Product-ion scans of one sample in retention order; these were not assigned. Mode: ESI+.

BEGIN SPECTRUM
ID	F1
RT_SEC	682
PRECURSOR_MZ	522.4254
peak_mz	RA
522.4280	2
466.3610	2
423.3708	18
422.3718	100
341.2805	9
298.2901	8
297.2904	75
226.1948	4
225.1943	18
207.1858	1
198.1802	2
147.0729	1
END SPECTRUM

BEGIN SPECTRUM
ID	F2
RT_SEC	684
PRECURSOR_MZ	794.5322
peak_mz	RA
794.5262	27
777.5199	8
776.5229	28
300.2104	1
293.3545	1
253.0906	1
249.1498	1
229.1401	2
222.1424	1
209.1267	2
185.0694	2
184.0721	100
183.7775	1
150.0168	1
147.1115	1
133.1015	1
119.0863	1
109.0568	1
END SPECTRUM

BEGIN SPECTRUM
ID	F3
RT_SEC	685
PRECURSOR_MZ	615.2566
peak_mz	RA
615.2531	32
554.4044	3
540.2440	23
539.2366	100
442.2884	2
437.2231	4
411.2146	2
399.2499	3
358.2279	3
315.1943	4
297.1805	15
279.1707	5
269.1896	4
199.1085	2
184.0784	4
183.1165	2
175.1134	6
169.0902	2
END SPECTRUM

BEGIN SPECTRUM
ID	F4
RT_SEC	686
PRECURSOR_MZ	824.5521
peak_mz	RA
628.4673	10
627.4578	39
609.4495	27
569.4135	9
530.3897	25
529.3903	76
515.3711	17
489.3563	13
367.2477	9
349.2368	37
336.2601	18
335.2567	100
275.2020	25
269.1735	45
261.2208	13
255.1579	11
229.1427	13
184.0758	31
END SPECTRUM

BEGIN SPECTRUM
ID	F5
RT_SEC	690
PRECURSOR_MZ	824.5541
peak_mz	RA
824.5482	14
627.4564	25
609.4483	27
530.3958	8
529.3873	59
489.3604	19
349.2305	27
336.2575	14
335.2566	100
309.1990	8
275.1974	14
269.1704	20
261.2197	14
229.1410	25
227.1283	9
185.0731	13
184.0726	66
117.0702	10
END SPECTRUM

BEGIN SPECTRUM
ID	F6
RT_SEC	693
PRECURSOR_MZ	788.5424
peak_mz	RA
788.5380	41
771.5161	1
770.5195	2
443.3071	1
275.2031	2
242.0840	1
225.1240	1
199.0775	1
185.0758	4
184.0722	100
158.1015	1
153.1346	1
135.8933	1
123.1156	1
120.9154	1
110.8641	1
101.1089	1
81.0685	1
END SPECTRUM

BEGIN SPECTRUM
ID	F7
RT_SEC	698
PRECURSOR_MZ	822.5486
peak_mz	RA
822.5452	36
804.5383	2
788.5438	4
771.5405	2
770.5242	2
754.5253	1
688.4581	1
662.4294	2
185.0748	4
184.0721	100
124.9991	1
104.1068	2
END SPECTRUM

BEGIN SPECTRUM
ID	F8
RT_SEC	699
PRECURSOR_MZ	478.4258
peak_mz	RA
462.3992	14
461.3958	100
460.3819	8
444.3888	10
443.3883	50
442.3751	3
426.3763	6
425.3766	28
424.3546	3
247.2368	5
235.1997	3
233.1849	3
191.1807	5
163.1544	3
149.1341	2
147.1137	3
135.1180	3
95.0894	3
END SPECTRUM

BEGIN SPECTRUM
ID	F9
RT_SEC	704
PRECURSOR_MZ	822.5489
peak_mz	RA
822.5453	25
804.5257	1
789.5522	1
788.5463	2
770.5358	2
688.4479	2
676.4534	1
662.4381	2
402.3019	1
402.2920	1
185.0767	2
184.0731	100
93.0727	2
END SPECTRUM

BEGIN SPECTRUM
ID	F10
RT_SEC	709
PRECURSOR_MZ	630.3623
peak_mz	RA
437.2297	22
419.2182	18
413.2665	10
315.1917	62
298.1815	11
297.1830	100
279.1718	34
270.1908	9
269.1908	44
255.1713	9
251.1781	10
239.1399	20
227.1441	12
217.1207	9
213.1300	10
175.1089	35
161.1315	10
105.0309	10
END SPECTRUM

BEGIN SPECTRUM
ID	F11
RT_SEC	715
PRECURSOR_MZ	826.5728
peak_mz	RA
629.4730	30
612.4633	14
611.5303	9
611.4662	32
530.3967	14
529.3884	45
491.3709	11
490.3541	12
489.3538	39
351.2505	36
337.2715	9
335.2538	100
269.1707	25
261.2197	15
259.2070	11
229.1408	36
227.1257	8
173.1280	9
END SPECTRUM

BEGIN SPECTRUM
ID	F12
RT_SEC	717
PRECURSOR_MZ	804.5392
peak_mz	RA
804.5302	57
787.5089	1
786.5190	1
527.3455	1
425.3660	1
383.3224	1
185.0815	2
184.0719	100
178.1721	1
159.1252	1
149.1362	1
149.0561	1
136.0831	1
124.9985	3
121.0997	1
109.9845	1
81.0737	1
77.0528	1
END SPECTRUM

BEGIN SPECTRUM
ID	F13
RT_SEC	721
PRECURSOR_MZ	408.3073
peak_mz	RA
362.3047	10
266.1693	26
251.1850	9
250.1756	100
236.1618	36
221.1747	68
220.1634	10
203.1756	13
192.1337	10
191.1728	11
187.1486	10
164.1051	10
150.0842	10
136.0691	9
122.0569	10
108.0386	11
94.0241	23
81.0218	12
END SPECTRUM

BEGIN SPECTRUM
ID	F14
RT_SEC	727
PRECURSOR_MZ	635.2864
peak_mz	RA
635.2816	100
576.2703	1
575.2770	6
439.3518	1
275.1990	2
263.1996	2
242.1240	1
228.0472	2
184.0703	1
169.0992	2
167.1078	2
163.0891	2
123.0780	1
109.1024	1
107.0832	2
95.0944	2
95.0440	2
93.0708	3
END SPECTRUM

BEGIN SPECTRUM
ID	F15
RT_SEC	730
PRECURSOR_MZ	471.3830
peak_mz	RA
471.3828	87
455.3473	3
454.3754	31
453.3723	100
435.3604	6
383.2896	8
369.2772	13
315.2247	5
307.2252	4
249.1866	3
191.1800	4
177.1657	5
159.1148	3
123.1170	6
121.1014	4
109.0997	5
95.0857	3
93.0711	4
END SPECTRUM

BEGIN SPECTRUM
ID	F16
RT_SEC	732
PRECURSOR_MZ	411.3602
peak_mz	RA
411.3616	100
393.3495	23
257.2259	6
231.2128	6
217.1943	6
207.1758	13
203.1765	32
191.1798	9
189.1622	33
184.0714	20
177.1641	9
175.1439	8
165.1271	7
149.1332	6
135.1186	6
133.0998	7
109.0972	6
107.0829	6
END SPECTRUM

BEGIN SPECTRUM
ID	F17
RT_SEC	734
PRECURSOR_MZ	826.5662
peak_mz	RA
629.4811	19
612.4685	12
611.4659	27
571.4409	18
532.4023	10
531.4020	36
350.2392	8
349.2354	44
338.2760	13
337.2718	100
275.1945	20
269.1771	20
257.1888	8
229.1381	11
184.0714	12
149.1334	8
121.0994	7
81.0711	10
END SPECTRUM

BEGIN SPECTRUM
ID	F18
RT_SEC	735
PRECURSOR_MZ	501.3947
peak_mz	RA
501.3924	100
485.3625	12
483.3839	6
483.3480	6
467.3416	5
442.3752	16
441.3681	52
424.3597	13
423.3607	68
423.3204	6
405.3412	4
252.2015	5
251.2036	27
203.1786	8
201.1625	5
195.1748	10
191.1824	4
169.1237	16
END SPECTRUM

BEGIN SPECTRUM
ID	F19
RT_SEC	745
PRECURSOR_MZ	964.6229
peak_mz	RA
590.4833	14
589.4819	50
587.4625	13
571.4619	7
547.4277	13
507.4029	14
349.2316	18
333.2404	34
314.2765	12
313.2725	100
291.1935	9
275.1974	8
259.2028	27
241.1974	7
239.2379	7
217.1562	6
199.1481	9
147.1147	8
END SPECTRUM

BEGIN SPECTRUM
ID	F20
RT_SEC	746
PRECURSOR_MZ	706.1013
peak_mz	RA
459.3794	5
443.3777	5
442.3743	38
441.3706	100
426.3795	22
425.3760	63
407.3651	5
259.2039	10
247.2041	19
241.1943	5
229.1943	11
215.1783	5
191.1786	14
175.1477	5
161.1313	5
123.1154	5
109.0999	6
95.0848	5
END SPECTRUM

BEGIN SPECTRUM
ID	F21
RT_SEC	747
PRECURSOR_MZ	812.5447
peak_mz	RA
812.5428	22
795.5278	1
794.5335	4
778.5399	2
185.0765	5
184.0727	100
END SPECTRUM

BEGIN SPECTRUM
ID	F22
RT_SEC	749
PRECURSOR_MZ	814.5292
peak_mz	RA
796.6525	1
796.5433	2
795.5463	2
780.5480	1
455.3478	2
437.3439	5
421.3414	2
191.1790	1
185.0764	15
184.0729	100
173.1316	2
165.1258	1
147.1145	2
133.1040	2
125.0944	2
121.0994	1
86.0963	3
83.0530	1
END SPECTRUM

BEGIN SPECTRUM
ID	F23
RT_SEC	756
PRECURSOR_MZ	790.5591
peak_mz	RA
790.5591	50
772.5508	3
650.4336	3
611.4590	1
335.2518	1
185.0762	4
184.0728	100
184.0089	1
125.0013	1
104.1074	1
86.0964	2
END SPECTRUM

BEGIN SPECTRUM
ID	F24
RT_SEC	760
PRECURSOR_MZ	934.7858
peak_mz	RA
442.3752	28
441.3713	100
426.3802	9
425.3760	49
407.3643	9
369.3140	5
343.2968	3
247.2063	4
217.1951	10
207.1726	4
203.1812	3
201.1613	3
191.1760	3
189.1645	3
163.1478	5
161.1316	5
109.0999	6
95.0860	4
END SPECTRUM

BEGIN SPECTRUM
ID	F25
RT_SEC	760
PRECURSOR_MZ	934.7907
peak_mz	RA
442.3745	30
441.3717	100
426.3790	8
425.3773	40
407.3686	6
369.3141	4
351.2997	3
247.2068	3
229.1919	2
217.1952	5
207.1729	3
203.1784	2
191.1777	3
175.1457	3
161.1317	3
149.1351	2
135.1177	3
109.1012	5
END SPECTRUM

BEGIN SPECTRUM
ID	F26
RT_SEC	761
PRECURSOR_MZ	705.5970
peak_mz	RA
442.3746	25
441.3718	100
426.3801	11
425.3763	40
408.3712	3
407.3643	12
217.1946	9
207.1742	4
203.1766	3
191.1764	4
189.1617	3
187.1473	4
177.1649	3
175.1491	4
163.1470	4
161.1314	4
149.1302	4
109.1015	5
END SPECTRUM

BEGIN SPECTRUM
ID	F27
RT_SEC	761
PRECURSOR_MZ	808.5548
peak_mz	RA
612.4763	18
611.4656	100
610.4504	18
593.4522	16
350.2372	6
349.2327	10
337.2640	13
336.2596	18
335.2578	52
333.2413	51
261.2214	10
260.2111	6
259.2037	46
241.1922	11
184.0763	19
175.1407	6
133.1048	7
121.1003	6
END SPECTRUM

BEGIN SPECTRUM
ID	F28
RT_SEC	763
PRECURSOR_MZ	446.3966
peak_mz	RA
430.3740	8
429.3715	35
413.3391	6
412.3647	22
411.3597	100
221.1870	9
219.1740	6
217.1918	7
207.1748	7
205.1934	6
203.1780	10
201.1626	7
191.1804	36
149.1293	9
133.0989	6
121.1006	5
109.1014	8
107.0856	8
END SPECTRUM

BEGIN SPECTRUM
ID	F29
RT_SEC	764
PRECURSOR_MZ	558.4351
peak_mz	RA
524.3994	11
523.3989	54
506.3889	4
505.3869	17
314.2725	10
313.2730	100
299.1085	6
286.1658	4
285.2137	3
285.1701	80
267.1568	27
239.0918	12
212.1340	5
211.1328	60
193.1223	28
175.1097	7
147.1184	4
83.0860	3
END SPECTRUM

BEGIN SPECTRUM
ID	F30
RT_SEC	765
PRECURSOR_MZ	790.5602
peak_mz	RA
790.5610	51
772.5471	1
690.4720	2
185.0758	4
184.0727	100
124.9982	2
104.1053	1
END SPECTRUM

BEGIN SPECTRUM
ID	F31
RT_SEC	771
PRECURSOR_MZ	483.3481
peak_mz	RA
483.3468	100
466.3386	5
465.3359	29
424.3646	4
423.3618	42
405.3492	3
319.2321	5
233.1914	10
217.1927	5
215.1788	7
205.2010	3
203.1798	8
201.1643	4
191.1787	32
191.1051	3
189.1651	3
165.1277	20
147.1170	6
END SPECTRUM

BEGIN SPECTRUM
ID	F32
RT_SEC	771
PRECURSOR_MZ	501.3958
peak_mz	RA
501.3931	70
484.3710	10
483.3832	13
442.3753	10
441.3681	35
424.4006	10
424.3647	23
423.3621	100
311.2513	5
251.2028	35
215.1827	5
203.1860	5
191.1754	8
177.1645	9
175.1492	5
135.1157	4
109.1030	6
95.0867	4
END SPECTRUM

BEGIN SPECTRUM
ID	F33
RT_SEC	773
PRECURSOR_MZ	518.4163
peak_mz	RA
501.3853	7
484.3893	20
483.3806	95
458.3693	8
457.3703	7
441.3757	7
424.3623	14
423.3615	100
405.3539	13
233.1900	33
219.1711	8
217.1949	13
215.1780	13
203.1807	18
191.1789	95
177.1615	7
163.1450	7
109.1025	9
END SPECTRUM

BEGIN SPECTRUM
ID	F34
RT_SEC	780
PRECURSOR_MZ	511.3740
peak_mz	RA
511.3727	3
476.3222	2
460.3456	1
294.3147	3
293.2772	3
226.0722	4
210.0738	12
208.0658	1
184.0657	1
167.0511	7
166.0488	100
149.1320	1
138.0547	18
111.1158	2
109.0998	2
97.1002	2
83.0891	1
81.0682	1
END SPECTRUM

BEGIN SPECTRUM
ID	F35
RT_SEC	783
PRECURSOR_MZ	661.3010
peak_mz	RA
661.2994	100
602.2708	1
601.2732	1
576.2663	4
575.2606	13
547.2621	1
543.2444	1
516.2334	1
515.2420	5
473.2224	1
459.2204	1
387.2025	1
227.1145	1
184.0709	1
END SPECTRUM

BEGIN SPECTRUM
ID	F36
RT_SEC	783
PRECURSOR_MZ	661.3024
peak_mz	RA
661.2997	100
601.2716	1
576.2695	4
575.3853	1
575.2625	16
547.2682	1
516.2447	2
515.2411	6
487.2366	1
473.2279	1
227.1251	1
184.0745	1
END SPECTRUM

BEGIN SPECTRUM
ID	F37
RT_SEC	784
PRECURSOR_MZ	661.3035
peak_mz	RA
661.3003	100
601.2787	1
576.2610	4
575.2603	18
547.2621	2
516.2477	1
515.2451	6
487.2450	1
473.2308	1
459.2120	1
315.2808	1
314.2727	1
235.0944	1
209.1077	1
184.0718	1
173.1331	1
END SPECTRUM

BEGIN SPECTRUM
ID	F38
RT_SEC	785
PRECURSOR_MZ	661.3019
peak_mz	RA
661.2997	100
601.2814	1
576.2675	5
575.2582	18
547.2626	1
516.2491	1
515.2430	8
487.2368	1
474.2461	1
473.2435	1
459.2273	1
459.2096	1
184.0760	1
END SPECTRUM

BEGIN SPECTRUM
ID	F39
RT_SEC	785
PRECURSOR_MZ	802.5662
peak_mz	RA
605.4753	19
588.4742	7
587.4656	39
547.4343	20
521.4196	9
508.4069	14
507.3977	54
493.3953	7
367.2441	11
349.2387	32
313.2720	100
309.2089	10
291.2035	7
275.1955	18
269.1729	26
255.1555	11
184.0723	60
147.1189	7
END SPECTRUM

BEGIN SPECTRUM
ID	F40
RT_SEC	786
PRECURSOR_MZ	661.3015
peak_mz	RA
661.2982	100
601.2834	1
576.2629	4
575.2629	20
548.2700	1
547.2630	2
516.2518	2
515.2386	8
487.2514	1
473.2261	3
459.2170	2
313.2836	1
227.1418	1
161.0982	1
151.0734	1
143.0852	1
135.0811	1
131.0863	1
END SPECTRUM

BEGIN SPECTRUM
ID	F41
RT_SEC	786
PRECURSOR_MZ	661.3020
peak_mz	RA
661.3006	100
601.2781	1
576.2634	4
575.2651	15
547.2731	1
516.2442	2
515.2459	5
487.2405	1
459.2076	1
313.2715	1
184.0731	2
173.1288	1
173.1232	1
133.0985	1
109.0632	1
END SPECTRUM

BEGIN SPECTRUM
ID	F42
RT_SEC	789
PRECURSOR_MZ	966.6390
peak_mz	RA
592.4951	10
591.4954	56
573.4769	14
508.3992	15
507.4021	75
413.2083	8
351.2484	10
335.2557	43
314.2751	7
313.2738	100
269.1737	13
262.2266	7
261.2202	54
243.2096	11
159.1174	9
149.1330	10
127.0399	8
91.0399	8
END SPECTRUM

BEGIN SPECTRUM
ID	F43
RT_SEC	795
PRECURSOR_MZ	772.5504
peak_mz	RA
772.5441	25
755.5294	2
754.6154	1
754.5369	10
185.0742	1
184.0721	100
167.1004	1
124.9975	1
END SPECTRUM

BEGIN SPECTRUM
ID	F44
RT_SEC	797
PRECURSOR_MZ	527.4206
peak_mz	RA
527.4169	100
492.3758	12
491.3644	7
451.3926	7
361.3094	7
277.2178	10
275.2108	7
199.1455	12
191.1175	7
184.1820	7
178.1486	8
155.1411	7
155.1024	8
145.1004	8
133.0877	12
97.1017	7
93.0681	7
81.0712	16
END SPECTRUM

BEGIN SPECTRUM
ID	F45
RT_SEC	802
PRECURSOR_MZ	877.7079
peak_mz	RA
440.3601	23
439.3565	100
422.3469	15
421.3451	73
411.3593	4
403.3340	3
393.3493	10
327.2664	4
245.1888	4
221.1901	6
203.1791	11
195.1740	13
189.1635	17
178.1674	3
177.1637	46
127.1107	5
109.1009	9
95.0841	4
END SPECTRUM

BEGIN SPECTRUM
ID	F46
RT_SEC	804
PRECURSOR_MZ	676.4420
peak_mz	RA
440.3596	40
439.3575	84
422.3488	19
421.3475	41
357.1315	28
340.1290	20
339.1220	27
327.1225	12
309.1116	62
307.0953	17
205.0849	100
189.1628	12
188.0828	19
177.1627	32
175.0745	21
153.0534	18
151.0385	33
137.0583	18
END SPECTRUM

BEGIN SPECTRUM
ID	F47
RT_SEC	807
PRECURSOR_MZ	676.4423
peak_mz	RA
593.3800	18
440.3581	16
439.3567	37
421.3428	18
358.1395	15
357.1310	45
340.1282	24
339.1218	45
327.1197	15
323.1277	15
309.1118	77
307.0957	26
205.0859	100
188.0819	26
175.0745	26
153.0547	24
151.0387	52
137.0596	17
END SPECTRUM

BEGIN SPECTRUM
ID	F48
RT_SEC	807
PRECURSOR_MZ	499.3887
peak_mz	RA
499.3926	31
465.3593	19
441.3815	8
440.3584	41
439.3551	100
422.3530	16
421.3448	57
393.3404	7
313.2699	16
239.0899	6
227.1271	19
221.1888	8
203.1797	11
195.1730	18
191.1810	7
189.1625	14
177.1621	39
109.1030	10
END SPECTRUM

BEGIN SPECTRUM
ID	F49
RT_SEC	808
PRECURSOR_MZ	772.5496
peak_mz	RA
772.5519	19
755.5422	7
754.5375	23
185.0747	2
184.0733	100
86.0966	1
END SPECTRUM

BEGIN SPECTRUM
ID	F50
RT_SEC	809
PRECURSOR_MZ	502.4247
peak_mz	RA
485.4009	13
479.3534	28
467.3860	18
461.3368	24
426.3804	17
425.3776	100
407.3644	22
395.3658	6
235.2063	15
219.1742	5
217.1942	18
205.1951	6
203.1813	7
192.1823	8
191.1785	62
189.1628	7
177.1622	8
95.0866	5
END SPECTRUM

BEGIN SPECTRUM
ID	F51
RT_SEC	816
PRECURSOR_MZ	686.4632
peak_mz	RA
686.4680	32
558.2979	4
557.3087	17
502.2379	6
501.2489	49
446.1870	15
445.2523	4
445.1866	100
391.2495	3
391.1271	3
335.1781	6
279.1225	45
219.1789	7
205.1243	4
149.0611	6
145.1033	2
107.0468	4
93.0724	3
END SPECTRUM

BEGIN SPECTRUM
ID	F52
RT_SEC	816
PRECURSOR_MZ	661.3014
peak_mz	RA
661.3007	100
608.5126	4
576.2586	9
575.3217	5
575.2723	22
548.2753	4
547.2786	9
508.4103	4
507.4006	9
467.3763	7
351.2876	4
341.1571	4
313.2736	11
285.0925	4
277.2171	4
267.0866	5
229.1406	13
149.1319	4
END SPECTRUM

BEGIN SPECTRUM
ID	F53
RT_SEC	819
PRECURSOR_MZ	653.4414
peak_mz	RA
619.4282	3
467.3714	4
455.3495	6
352.1737	7
342.1399	9
341.1365	100
313.2654	7
310.1208	4
309.1119	36
291.0977	5
289.1720	4
280.1071	4
279.1025	20
263.1107	6
187.1470	3
181.0830	4
175.1451	4
147.1167	4
END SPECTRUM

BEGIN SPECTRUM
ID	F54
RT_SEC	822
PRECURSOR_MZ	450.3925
peak_mz	RA
450.3954	12
433.3674	36
416.3580	14
415.3556	81
398.3494	18
397.3437	100
385.3512	2
380.3346	7
379.3336	12
370.3551	6
369.3478	9
167.0701	10
163.1116	3
125.0972	3
123.0798	3
111.1156	2
109.1048	2
81.0727	2
END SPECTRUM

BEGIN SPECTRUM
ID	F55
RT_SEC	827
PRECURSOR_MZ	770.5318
peak_mz	RA
770.5320	58
573.4575	2
441.3642	1
423.2711	1
339.2939	2
339.2832	1
215.1400	1
211.1293	1
184.0732	100
135.1161	1
86.0939	2
END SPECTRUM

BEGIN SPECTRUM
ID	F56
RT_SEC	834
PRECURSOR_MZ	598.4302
peak_mz	RA
546.3885	24
251.0882	25
234.0876	91
233.0795	100
221.0812	15
217.0841	60
205.0855	17
201.0544	81
199.0736	14
187.0740	39
185.0578	41
178.0600	22
173.0594	26
157.0641	47
153.0523	78
137.0586	21
129.0664	15
111.0424	14
END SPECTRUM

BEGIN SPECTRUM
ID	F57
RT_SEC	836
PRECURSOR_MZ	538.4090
peak_mz	RA
538.4074	2
485.3602	4
220.1035	10
219.1008	100
202.0926	1
201.0893	35
191.1042	4
190.0928	2
189.1233	1
189.0890	19
187.0731	3
175.0713	3
159.0770	2
157.0626	2
151.0729	1
145.1003	1
109.0978	2
END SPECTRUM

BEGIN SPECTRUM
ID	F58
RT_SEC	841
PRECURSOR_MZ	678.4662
peak_mz	RA
678.4590	53
632.4030	4
631.3991	6
609.4254	5
608.4140	24
607.4155	30
594.4000	5
593.4090	5
574.4116	9
573.4164	8
534.3768	4
533.3777	17
521.3669	8
520.3636	58
519.3647	100
518.3590	4
295.1514	7
207.0934	5
END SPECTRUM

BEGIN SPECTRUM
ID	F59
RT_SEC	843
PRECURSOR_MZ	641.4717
peak_mz	RA
480.3735	3
479.3722	4
452.3001	13
440.3565	3
439.3551	5
392.2779	4
340.1733	5
322.1613	5
313.2697	8
298.1579	6
281.1549	9
280.1528	100
262.1433	13
241.1404	5
235.1469	3
234.1480	16
165.1277	3
147.1153	3
END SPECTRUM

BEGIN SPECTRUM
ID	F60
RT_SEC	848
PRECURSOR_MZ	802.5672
peak_mz	RA
802.5602	19
590.4843	13
589.4796	91
547.4363	8
507.3975	24
467.3654	24
413.2149	7
349.2362	22
333.2405	37
314.2685	9
313.2723	100
275.1989	21
260.2104	7
259.2035	29
239.2347	11
184.0729	33
147.1157	11
107.0863	7
END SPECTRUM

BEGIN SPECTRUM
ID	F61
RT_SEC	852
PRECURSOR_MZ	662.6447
peak_mz	RA
339.3438	14
338.3417	100
322.3140	1
321.3132	13
303.3036	5
226.2140	2
163.1472	2
149.1320	2
142.1231	2
139.1131	1
135.1175	1
128.1052	2
123.1178	2
121.1001	2
111.1166	2
97.1004	1
95.0855	1
83.0864	2
END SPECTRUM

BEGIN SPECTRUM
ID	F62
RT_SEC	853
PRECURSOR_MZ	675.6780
peak_mz	RA
339.3455	14
338.3438	100
322.3192	2
321.3146	10
303.3055	3
226.2156	1
111.1159	1
97.1011	1
83.0859	1
END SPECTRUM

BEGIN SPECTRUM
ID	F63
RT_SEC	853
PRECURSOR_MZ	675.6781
peak_mz	RA
339.3447	11
338.3432	100
322.3174	1
321.3144	10
303.3048	3
198.1845	1
135.1168	1
111.1167	1
97.1012	1
83.0863	1
END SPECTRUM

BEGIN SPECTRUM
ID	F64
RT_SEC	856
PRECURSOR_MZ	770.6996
peak_mz	RA
434.3699	2
433.3654	17
416.3576	4
415.3544	25
398.3470	17
397.3452	100
380.3378	6
379.3346	31
369.3499	4
338.3377	6
303.2666	2
295.2416	1
207.2075	2
184.0746	7
173.1299	2
159.1153	2
157.1043	2
145.1028	1
END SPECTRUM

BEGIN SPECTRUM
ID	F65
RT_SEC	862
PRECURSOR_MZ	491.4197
peak_mz	RA
491.4160	9
475.3949	100
474.3313	13
473.3606	9
457.3933	20
457.3306	26
413.3797	11
313.1836	9
257.1936	7
247.1744	7
247.1322	17
245.1116	10
229.1204	32
173.0963	7
161.1293	6
102.0889	11
97.0627	9
85.0647	17
END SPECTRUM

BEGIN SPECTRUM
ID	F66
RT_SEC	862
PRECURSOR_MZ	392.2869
peak_mz	RA
280.1607	1
279.1578	2
168.0364	5
167.0328	25
151.0266	1
150.0259	19
149.0229	100
113.1311	2
71.0857	2
END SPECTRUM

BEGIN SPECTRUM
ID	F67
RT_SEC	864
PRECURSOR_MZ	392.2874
peak_mz	RA
280.1605	1
279.1582	2
168.0370	4
167.0337	21
151.0279	1
150.0264	15
149.0238	100
113.1317	2
71.0865	1
END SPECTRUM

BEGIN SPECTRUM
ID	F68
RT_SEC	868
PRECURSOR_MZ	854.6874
peak_mz	RA
465.4005	2
464.4066	13
430.3795	6
429.4205	2
429.3690	36
412.3625	4
411.3592	34
393.3589	3
392.2892	13
391.2812	89
280.1599	3
279.1576	35
261.1481	5
173.1311	2
167.0326	31
150.0305	2
149.0230	100
113.1313	31
END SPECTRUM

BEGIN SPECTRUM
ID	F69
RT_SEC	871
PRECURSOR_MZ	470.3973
peak_mz	RA
453.3752	11
452.3703	11
341.2475	10
340.2457	18
323.2395	6
322.2352	16
229.1247	20
228.1214	100
211.1143	26
210.1108	96
200.1260	6
182.1164	10
164.1064	9
149.0952	5
136.1128	8
125.0964	4
113.1307	7
107.0858	6
END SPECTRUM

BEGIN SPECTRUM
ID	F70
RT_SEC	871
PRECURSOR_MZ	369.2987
peak_mz	RA
325.3500	2
265.8598	2
265.2540	1
259.2343	2
257.1731	5
221.2131	1
193.1151	1
146.0478	2
145.0470	22
129.0505	2
128.0408	1
127.0379	100
113.1302	4
105.0709	3
99.0449	13
98.9221	1
81.0345	2
71.0852	4
END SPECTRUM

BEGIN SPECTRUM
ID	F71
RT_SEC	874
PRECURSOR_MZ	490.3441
peak_mz	RA
474.3186	19
473.3155	100
418.2547	3
417.2523	20
361.1886	5
313.1789	2
END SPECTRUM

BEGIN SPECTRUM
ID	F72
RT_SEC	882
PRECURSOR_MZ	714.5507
peak_mz	RA
697.5427	17
696.5417	89
535.4897	22
534.4888	100
518.4962	6
517.4783	12
516.4753	59
505.4844	3
504.4748	9
280.2636	11
273.2674	3
272.2583	11
263.2538	10
262.2515	81
250.2537	5
245.2233	9
233.2274	7
119.0839	3
END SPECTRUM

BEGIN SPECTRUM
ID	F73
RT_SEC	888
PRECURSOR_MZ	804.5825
peak_mz	RA
804.5746	12
592.5016	12
591.4972	57
573.4830	10
508.4041	13
507.4005	66
467.3752	7
351.2505	12
335.2574	65
314.2755	14
313.2719	100
269.1758	13
262.2212	9
261.2201	61
243.2101	11
239.2370	7
184.0719	11
135.1146	8
END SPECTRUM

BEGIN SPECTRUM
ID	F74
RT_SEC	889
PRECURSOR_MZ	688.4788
peak_mz	RA
621.4119	2
359.1484	3
341.1381	10
323.1276	5
311.1253	2
310.1128	2
309.1108	14
291.0999	3
236.0982	9
235.0956	100
217.0869	6
207.1008	2
205.0842	3
189.0876	3
175.0754	4
173.0587	8
153.0542	5
137.0588	11
END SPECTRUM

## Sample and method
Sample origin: Euphorbia acanthothamnos
Mass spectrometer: maXis
Preparation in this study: Frozen whole plants ground, extracted with ethyl acetate then acetonitrile under sonication, redissolved at 10 mg/ml in methanol/acetonitrile 3:7 with ammonium formate; qTOF maXis II, ESI positive, reverse phase C18.
Setting: botanical garden greenhouse
Method: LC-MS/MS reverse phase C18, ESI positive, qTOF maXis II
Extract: ethyl acetate then acetonitrile
Material: whole plant, pooled specimens
Study: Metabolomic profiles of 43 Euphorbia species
